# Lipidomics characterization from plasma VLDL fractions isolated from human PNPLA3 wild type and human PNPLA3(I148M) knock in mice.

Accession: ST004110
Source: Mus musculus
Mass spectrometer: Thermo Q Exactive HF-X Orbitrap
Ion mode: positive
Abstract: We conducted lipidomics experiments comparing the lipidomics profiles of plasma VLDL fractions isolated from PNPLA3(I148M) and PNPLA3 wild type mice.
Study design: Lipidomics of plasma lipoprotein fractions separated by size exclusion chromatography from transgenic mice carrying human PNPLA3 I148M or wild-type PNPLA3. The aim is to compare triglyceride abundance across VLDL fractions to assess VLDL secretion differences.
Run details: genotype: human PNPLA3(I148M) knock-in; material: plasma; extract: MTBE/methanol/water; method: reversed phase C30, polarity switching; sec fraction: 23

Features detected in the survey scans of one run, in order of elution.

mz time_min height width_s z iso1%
746.5627 6.70 4.0e5 242 - -
672.5259 6.75 4.5e5 201 - -
732.5472 6.75 2.7e5 79 - -
541.4509 6.75 2.6e5 195 - -
645.4984 6.75 2.0e5 43 - -
513.4195 6.75 1.9e5 148 - -
834.6153 6.75 1.6e5 53 - -
409.3717 6.75 1.3e5 134 - -
392.3736 6.77 1.2e5 10 - -
760.5786 6.78 2.5e5 66 1 49
601.4718 6.78 2.0e5 94 - -
790.5895 6.80 2.5e5 71 - -
291.2533 6.80 1.2e5 64 - -
408.3322 6.81 1.3e5 343 - -
529.3255 6.81 1.3e5 23 - -
454.2929 6.83 4.8e5 10 1 39
436.3419 6.83 3.6e5 11 1 30
479.3483 6.83 3.1e5 7 1 38
384.3471 6.83 3.1e5 120 - -
429.2404 6.83 2.3e5 11 - -
425.3665 6.83 2.0e5 80 - -
803.5446 6.83 1.9e5 5 - -
435.3219 6.83 1.6e5 8 - -
279.1580 6.83 1.4e5 143 - -
733.5505 6.83 1.3e5 40 - -
496.3854 6.83 1.2e5 89 - -
339.3734 6.83 1.2e5 86 - -
689.5247 6.84 1.6e5 44 - -
420.3682 6.87 1.7e5 106 - -
421.3520 6.87 1.2e5 141 - -
453.3981 6.89 2.2e5 75 - -
688.5210 6.90 3.7e5 57 - -
531.3868 6.90 1.6e5 9 - -
629.5031 6.92 2.4e5 72 - -
673.5294 6.92 2.0e5 69 - -
804.6051 6.93 1.4e5 67 - -
364.3053 6.93 1.2e5 59 - -
371.3154 6.95 4.9e5 6 1 28
388.3419 6.95 2.7e5 6 - -
716.5520 6.98 3.3e5 69 - -
552.4030 7.03 1.3e5 5 - -
448.3378 7.03 1.2e5 50 - -
312.3258 7.04 1.2e5 5 - -
319.2842 7.06 1.7e5 103 - -
457.2772 7.08 1.2e5 46 - -
452.3582 7.11 1.3e5 351 - -
429.3188 7.11 1.2e5 57 - -
785.6876 7.11 1.2e5 13 - -
381.3404 7.13 1.3e5 137 - -
760.6668 7.14 2.5e5 68 - -
369.2977 7.14 1.4e5 83 - -
786.6858 7.14 1.3e5 24 - -
328.2845 7.14 1.2e5 162 - -
665.5973 7.16 3.1e5 45 - -
717.5559 7.16 1.5e5 54 - -
588.4477 7.16 1.4e5 5 - -
739.5736 7.17 3.7e5 47 - -
437.3609 7.17 2.3e5 66 - -
443.3344 7.17 2.2e5 44 - -
487.3608 7.17 1.2e5 69 - -
593.4025 7.19 3.0e5 7 1 36
684.6605 7.19 1.4e5 41 - -
722.5892 7.22 3.6e5 91 - -
716.6303 7.23 1.9e5 39 - -
392.3735 7.23 1.5e5 8 - -
450.4155 7.23 1.3e5 5 - -
295.2242 7.23 1.2e5 7 - -
680.6386 7.26 1.4e5 48 - -
769.7145 7.31 1.8e5 41 - -
725.6878 7.32 2.8e5 42 - -
740.5778 7.32 2.1e5 47 - -
759.6732 7.32 1.6e5 87 - -
683.6093 7.34 4.2e5 47 - -
353.3025 7.34 1.3e5 4 - -
679.6355 7.35 3.2e5 45 - -
666.6014 7.35 1.8e5 14 - -
875.7566 7.35 1.6e5 23 - -
719.6499 7.37 4.3e5 46 - -
701.6908 7.37 1.2e5 41 - -
702.2142 7.38 5.7e5 8 1 69
707.1694 7.38 1.5e5 9 - -
311.2557 7.40 1.5e5 198 - -
793.5085 7.50 1.4e5 4 - -
684.6126 7.55 2.0e5 33 - -
761.6935 7.56 1.9e5 35 - -
760.6960 7.59 1.3e5 20 - -
478.4105 7.61 1.3e5 91 - -
470.4206 7.67 2.5e5 21 - -
508.4576 7.67 1.1e5 9 - -
492.4028 7.69 2.1e5 18 - -
220.9346 7.72 1.4e5 174 - -
368.4250 7.84 3.8e5 12 1 32
409.3120 7.92 2.1e5 130 - -
441.2978 8.00 1.8e5 67 - -
294.9389 8.06 1.2e5 319 - -
552.1971 8.14 1.3e5 11 - -
419.3154 8.25 1.5e5 94 - -
312.3260 8.27 4.1e5 6 1 24
339.3452 8.30 4.0e5 136 - -
729.6510 8.36 5.5e5 53 1 51
443.1831 8.36 1.5e5 203 - -
356.9093 8.36 1.5e5 53 - -
461.3361 8.37 1.3e5 6 - -
223.0700 8.39 4.7e5 7 - -
751.6335 8.40 3.3e5 17 1 49
709.6820 8.40 1.8e5 26 1 56
225.0654 8.40 1.7e5 12 - -
337.1378 8.40 1.2e5 27 - -
277.0693 8.42 2.1e5 48 - -
272.1550 8.42 1.8e5 325 - -
404.3315 8.46 1.3e5 152 - -
781.1884 8.56 1.5e5 5 - -
776.2333 8.58 4.7e5 8 1 75
360.3235 8.59 4.8e5 99 1 26
755.5611 8.82 1.9e5 7 1 52
480.2786 8.82 1.3e5 5 - -
448.3507 9.29 1.1e5 21 - -
512.5042 9.44 1.5e5 68 - -
627.2170 9.57 1.2e5 6 - -
626.2163 9.58 1.7e5 9 - -
345.0472 9.58 1.2e5 63 - -
340.3576 9.63 2.2e5 7 - -
333.2398 9.64 1.1e5 213 - -
257.1359 9.66 1.4e5 257 - -
786.6327 9.67 1.2e5 7 - -
309.1673 9.67 1.1e5 244 - -
850.2519 9.83 3.6e5 7 1 82
241.0697 10.09 1.2e5 202 - -
786.6320 10.10 1.2e5 10 - -
226.9515 10.12 2.3e5 333 - -
675.6234 10.22 1.8e5 30 - -
745.6574 10.26 4.2e5 50 - -
638.6281 10.26 3.4e5 37 - -
322.2528 10.28 3.1e5 4 - -
674.6201 10.32 3.6e5 38 - -
675.5442 10.34 1.6e5 11 1 39
660.6090 10.40 2.0e5 29 - -
562.5677 10.41 1.3e5 7 - -
780.5544 10.45 2.9e5 10 - -
364.3055 10.48 1.2e5 223 - -
639.5826 10.50 1.7e5 35 1 51
781.5581 10.50 1.6e5 9 - -
746.6622 10.51 1.8e5 49 - -
806.5551 10.53 2.7e5 35 1 45
255.1062 10.54 4.7e5 221 - -
531.4081 10.57 3.0e5 11 - -
553.3903 10.57 1.7e5 8 - -
854.5700 10.60 2.7e5 10 1 48
405.1255 10.75 1.6e5 221 - -
705.5910 10.76 3.3e5 45 1 54
663.6405 10.81 1.4e5 38 - -
754.5387 10.81 1.3e5 7 - -
874.5579 10.82 1.7e5 7 1 53
251.1254 10.88 1.3e5 205 - -
536.1656 10.93 2.8e5 8 1 42
207.0854 10.93 1.4e5 131 - -
216.1457 10.93 1.3e5 231 - -
445.3678 10.93 1.3e5 38 - -
832.5754 11.00 1.8e5 11 - -
700.2348 11.03 1.4e5 7 - -
309.2034 11.03 1.3e5 341 - -
730.5385 11.06 3.4e5 10 1 51
925.2716 11.09 2.4e5 6 1 83
924.2707 11.09 2.4e5 7 - -
240.1530 11.18 1.3e5 269 - -
494.4765 11.19 2.5e5 181 - -
297.1670 11.24 1.4e5 337 - -
671.6090 11.24 1.3e5 28 - -
804.5550 11.26 3.0e5 12 1 47
792.5546 11.28 2.3e5 10 1 50
339.2140 11.28 1.2e5 216 - -
325.1981 11.30 1.6e5 229 - -
220.9346 11.34 1.3e5 135 - -
339.1393 11.37 1.4e5 167 - -
341.2662 11.39 2.4e5 168 - -
308.2432 11.46 1.3e5 206 - -
540.5358 11.47 1.6e5 45 - -
876.5600 11.47 1.6e5 5 - -
719.5714 11.49 1.6e5 8 - -
268.1762 11.52 1.5e5 353 - -
203.1504 11.55 1.2e5 204 - -
245.1721 11.56 1.7e5 105 - -
293.1722 11.56 1.5e5 195 - -
266.1476 11.59 1.1e5 263 - -
266.1966 11.61 1.3e5 267 - -
457.2774 11.62 1.7e5 76 - -
768.5548 11.68 2.5e5 11 1 57
257.1722 11.74 1.7e5 248 - -
832.5865 11.74 1.5e5 12 - -
222.1348 11.74 1.2e5 220 - -
258.1561 11.74 1.2e5 342 - -
508.5822 11.76 1.3e5 10 - -
746.6766 11.77 1.4e5 55 - -
211.1441 11.80 1.2e5 72 - -
331.1124 11.81 2.4e5 206 - -
283.1876 11.83 1.2e5 237 - -
640.5881 11.84 3.3e5 9 1 50
288.9219 11.84 2.3e5 183 - -
255.1450 11.87 1.3e5 112 - -
297.2034 11.93 1.4e5 158 - -
228.1457 11.93 1.3e5 274 - -
341.1570 11.93 1.2e5 11 - -
287.1466 11.95 1.4e5 294 - -
265.0906 11.95 1.3e5 6 - -
251.2231 11.96 1.2e5 221 - -
744.7011 11.99 3.6e5 18 - -
265.2022 11.99 1.5e5 127 - -
339.1389 11.99 1.4e5 11 - -
280.1761 11.99 1.3e5 195 - -
476.3068 11.99 1.3e5 216 - -
847.6042 12.01 2.3e5 7 1 51
570.5479 12.01 2.1e5 4 - -
211.0927 12.01 1.6e5 27 - -
283.2129 12.01 1.3e5 236 - -
215.1755 12.01 1.2e5 45 - -
295.2492 12.01 1.2e5 46 - -
212.1758 12.01 1.1e5 6 - -
758.6777 12.02 2.7e5 23 - -
384.3261 12.02 1.3e5 5 - -
669.6210 12.05 2.2e5 11 - -
265.2387 12.05 1.6e5 32 - -
209.1649 12.05 1.3e5 275 - -
223.1918 12.06 2.6e5 176 - -
421.3521 12.06 1.4e5 40 - -
496.3849 12.06 1.3e5 80 - -
508.5818 12.08 3.4e5 9 1 42
700.6362 12.08 3.1e5 22 - -
685.6939 12.08 1.7e5 16 - -
226.1299 12.08 1.7e5 53 - -
429.3189 12.08 1.4e5 52 - -
338.2174 12.08 1.3e5 154 - -
770.5700 12.09 3.3e5 20 - -
248.1352 12.09 1.8e5 44 - -
787.7104 12.09 1.7e5 18 - -
563.5337 12.09 1.2e5 25 - -
706.5908 12.11 3.4e5 21 - -
212.1587 12.11 2.0e5 201 - -
663.6403 12.11 1.8e5 34 - -
309.1305 12.11 1.5e5 11 - -
353.1933 12.11 1.2e5 11 - -
229.1547 12.12 2.5e5 130 - -
345.1884 12.12 1.5e5 30 - -
213.1710 12.12 1.4e5 198 - -
723.7078 12.14 2.5e5 22 1 55
668.6661 12.14 2.1e5 10 - -
415.3032 12.14 1.6e5 131 - -
231.1592 12.14 1.3e5 228 - -
409.2551 12.14 1.3e5 5 - -
260.1354 12.14 1.2e5 306 - -
307.2490 12.14 1.1e5 146 - -
731.6881 12.15 4.9e5 20 - -
755.6778 12.15 3.3e5 26 - -
750.7233 12.15 2.4e5 18 - -
232.1545 12.15 2.1e5 17 - -
839.7929 12.15 2.0e5 23 - -
590.5992 12.15 1.8e5 6 - -
778.7513 12.15 1.5e5 6 - -
255.0750 12.15 1.2e5 75 - -
749.7246 12.17 2.6e5 14 - -
710.6953 12.17 2.4e5 24 - -
279.1814 12.17 1.5e5 255 - -
335.2552 12.17 1.2e5 8 - -
769.6919 12.18 5.9e5 14 - -
855.7409 12.18 1.8e5 18 - -
333.1882 12.18 1.7e5 135 - -
798.7204 12.20 5.1e5 19 1 50
756.6813 12.20 2.5e5 15 - -
274.2014 12.20 1.9e5 36 - -
547.3998 12.20 1.8e5 7 - -
350.2982 12.20 1.7e5 42 - -
647.6472 12.20 1.7e5 13 - -
231.1350 12.20 1.4e5 149 - -
753.7198 12.21 5.5e5 16 1 49
814.7153 12.21 3.7e5 20 1 80
351.3298 12.21 2.1e5 31 - -
1021.8505 12.21 1.5e5 5 - -
772.6957 12.21 1.4e5 11 - -
364.3054 12.21 1.2e5 6 - -
201.6439 12.23 5.9e5 12 - -
201.8887 12.23 3.8e5 12 - -
229.1046 12.23 1.5e5 39 - -
706.5384 12.24 5.0e5 11 1 53
755.5564 12.24 4.8e5 10 - -
522.5080 12.24 3.3e5 35 - -
393.4218 12.24 3.2e5 7 - -
201.8946 12.24 2.8e5 14 - -
219.1451 12.24 2.2e5 37 - -
246.2427 12.24 2.1e5 36 - -
248.1241 12.24 1.8e5 85 - -
201.1598 12.24 1.7e5 89 - -
309.2280 12.24 1.7e5 14 - -
455.3773 12.24 1.6e5 24 - -
211.1805 12.24 1.6e5 174 - -
513.4194 12.24 1.4e5 8 - -
395.3511 12.25 4.9e5 16 - -
681.5793 12.25 4.0e5 15 1 54
360.3235 12.25 3.6e5 9 - -
422.7620 12.25 3.6e5 12 - -
392.3135 12.25 2.9e5 18 - -
268.1397 12.25 2.1e5 18 - -
272.1549 12.25 2.1e5 73 - -
567.4923 12.25 1.8e5 16 - -
257.1607 12.25 1.8e5 124 - -
290.2338 12.25 1.6e5 91 - -
437.1931 12.25 1.4e5 5 - -
329.0290 12.25 1.2e5 8 - -
854.5674 12.27 5.4e5 7 1 63
279.1063 12.27 3.8e5 12 - -
517.2565 12.27 2.6e5 18 - -
998.2910 12.27 2.6e5 6 - -
229.1659 12.27 2.3e5 50 - -
241.0696 12.27 2.2e5 18 - -
225.0653 12.27 2.0e5 16 - -
269.1972 12.27 1.9e5 57 - -
251.1251 12.27 1.3e5 9 - -
223.0699 12.28 4.3e5 10 - -
367.1707 12.28 2.5e5 11 - -
720.6366 12.28 2.3e5 10 - -
761.6895 12.28 2.0e5 10 - -
207.0853 12.28 1.6e5 24 - -
266.1475 12.28 1.6e5 35 - -
265.1270 12.28 1.6e5 11 - -
390.2979 12.28 1.5e5 9 - -
679.6352 12.28 1.5e5 28 - -
281.1721 12.28 1.5e5 124 - -
512.3011 12.28 1.5e5 11 - -
557.5339 12.28 1.5e5 12 - -
309.2033 12.28 1.4e5 19 - -
283.0802 12.30 5.3e5 14 - -
265.0906 12.30 5.1e5 11 - -
409.3127 12.30 4.0e5 15 - -
237.0959 12.30 3.8e5 14 - -
684.6124 12.30 3.4e5 17 - -
423.3454 12.30 2.8e5 13 - -
311.1440 12.30 2.7e5 11 - -
388.8003 12.30 2.6e5 6 - -
546.4883 12.30 2.4e5 14 - -
276.1067 12.30 2.4e5 34 - -
389.3021 12.30 2.3e5 4 - -
445.3676 12.30 2.1e5 26 - -
282.1172 12.30 2.1e5 14 - -
266.1727 12.30 2.0e5 31 - -
270.2427 12.30 2.0e5 66 - -
875.7565 12.30 1.9e5 19 - -
257.1360 12.30 1.8e5 29 - -
221.1760 12.30 1.8e5 58 - -
293.1721 12.30 1.7e5 33 - -
214.0499 12.30 1.6e5 28 - -
295.2127 12.30 1.5e5 14 - -
337.2345 12.30 1.4e5 128 - -
250.1295 12.30 1.1e5 7 - -
269.0646 12.31 5.6e5 13 - -
251.1115 12.31 4.6e5 14 - -
353.1544 12.31 4.3e5 13 - -
477.4783 12.31 3.2e5 36 - -
281.1220 12.31 3.2e5 12 - -
242.0346 12.31 2.9e5 11 - -
736.6353 12.31 2.8e5 6 - -
757.6213 12.31 2.7e5 5 - -
256.0870 12.31 2.4e5 9 - -
430.3640 12.31 2.3e5 28 - -
265.2386 12.31 2.0e5 53 - -
323.1453 12.31 2.0e5 28 - -
227.1003 12.31 1.9e5 40 - -
776.5765 12.31 1.9e5 15 - -
791.6902 12.31 1.9e5 18 - -
265.0035 12.31 1.9e5 5 - -
585.4773 12.31 1.8e5 28 - -
308.2432 12.31 1.7e5 13 - -
265.1658 12.31 1.7e5 172 - -
365.1547 12.31 1.7e5 10 - -
228.1456 12.31 1.6e5 33 - -
240.1082 12.31 1.6e5 16 - -
719.6506 12.31 1.5e5 19 - -
725.7255 12.31 1.5e5 21 - -
291.2536 12.31 1.5e5 19 - -
224.1501 12.31 1.5e5 85 - -
292.0143 12.31 1.4e5 4 - -
224.8987 12.33 3.1e5 10 - -
319.1725 12.33 3.0e5 13 - -
792.5897 12.33 2.4e5 10 - -
304.2494 12.33 2.4e5 296 - -
244.1404 12.33 2.4e5 15 - -
551.2406 12.33 2.2e5 15 - -
301.1621 12.33 2.2e5 18 - -
210.0852 12.33 1.6e5 10 - -
323.1826 12.33 1.6e5 125 - -
240.1147 12.34 5.6e5 12 - -
742.6598 12.34 3.9e5 9 - -
556.5304 12.34 3.4e5 16 - -
226.0991 12.34 2.9e5 14 - -
271.2267 12.34 2.2e5 36 - -
237.1344 12.34 2.1e5 182 - -
240.1453 12.34 2.1e5 275 - -
249.1708 12.34 1.8e5 72 - -
546.2857 12.34 1.7e5 12 - -
550.5392 12.34 1.7e5 26 - -
301.4879 12.34 1.5e5 17 - -
255.0853 12.36 4.8e5 14 - -
299.1826 12.36 4.8e5 60 - -
